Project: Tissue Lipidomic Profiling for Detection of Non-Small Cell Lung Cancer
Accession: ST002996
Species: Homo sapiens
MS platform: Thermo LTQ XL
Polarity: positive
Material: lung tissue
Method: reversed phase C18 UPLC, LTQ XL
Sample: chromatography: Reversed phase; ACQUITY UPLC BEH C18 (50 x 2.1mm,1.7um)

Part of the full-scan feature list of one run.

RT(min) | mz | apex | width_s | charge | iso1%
12.68 | 763.586 | 1.5e5 | 13 | 1 | 18
12.68 | 762.560 | 1.2e5 | 9 | 1 | 45
12.69 | 762.573 | 1.4e5 | 13 | 1 | 53
12.72 | 762.606 | 2.7e7 | 19 | 1 | 47
12.77 | 762.631 | 2.0e5 | 18 | - | -
12.80 | 796.588 | 1.8e6 | 19 | 1 | 41
12.83 | 788.585 | 1.5e5 | 10 | 1 | 52
12.83 | 788.651 | 1.5e5 | 24 | 1 | 55
12.86 | 788.621 | 2.1e7 | 27 | 1 | 49
12.86 | 759.643 | 2.1e6 | 25 | 1 | 44
12.87 | 838.634 | 1.4e5 | 24 | - | -
12.92 | 761.649 | 1.3e5 | 23 | - | -
13.06 | 811.673 | 6.0e6 | 23 | 1 | 53
13.06 | 788.656 | 1.4e5 | 6 | 1 | 47
13.07 | 788.595 | 1.5e5 | 26 | 1 | 44
13.07 | 798.639 | 1.3e5 | 23 | - | -
13.18 | 814.636 | 2.1e6 | 26 | 1 | 52
13.18 | 785.659 | 1.1e6 | 20 | 1 | 46
13.18 | 1263.837 | 3.4e5 | 21 | 1 | 63
13.18 | 734.609 | 1.8e5 | 21 | 1 | 33
13.25 | 102.128 | 1.0e5 | 15 | - | -
13.26 | 816.641 | 2.5e5 | 23 | - | -
13.26 | 778.579 | 1.2e5 | 17 | 1 | 38
13.30 | 840.651 | 3.0e5 | 25 | 1 | 44
13.30 | 824.654 | 1.0e5 | 21 | - | -
13.37 | 822.640 | 2.2e5 | 19 | 1 | 41
13.37 | 102.128 | 1.4e5 | 7 | - | -
13.40 | 754.579 | 2.2e5 | 23 | 1 | 42
13.59 | 686.575 | 1.7e5 | 18 | 1 | 35
13.59 | 102.128 | 1.5e5 | 14 | 1 | 5
13.66 | 758.226 | 5.5e5 | 20 | 1 | 71
13.66 | 720.558 | 2.1e5 | 20 | 1 | 36
13.68 | 662.575 | 6.2e5 | 22 | 1 | 44
13.81 | 796.588 | 1.2e5 | 17 | 1 | 36
13.83 | 746.574 | 5.5e6 | 18 | 1 | 46
13.83 | 1492.141 | 5.9e5 | 12 | 1 | 86
13.83 | 776.620 | 3.8e5 | 23 | 1 | 39
13.83 | 688.591 | 3.1e5 | 18 | 1 | 41
13.83 | 850.671 | 1.2e5 | 17 | 1 | 40
13.85 | 568.568 | 1.5e5 | 16 | - | -
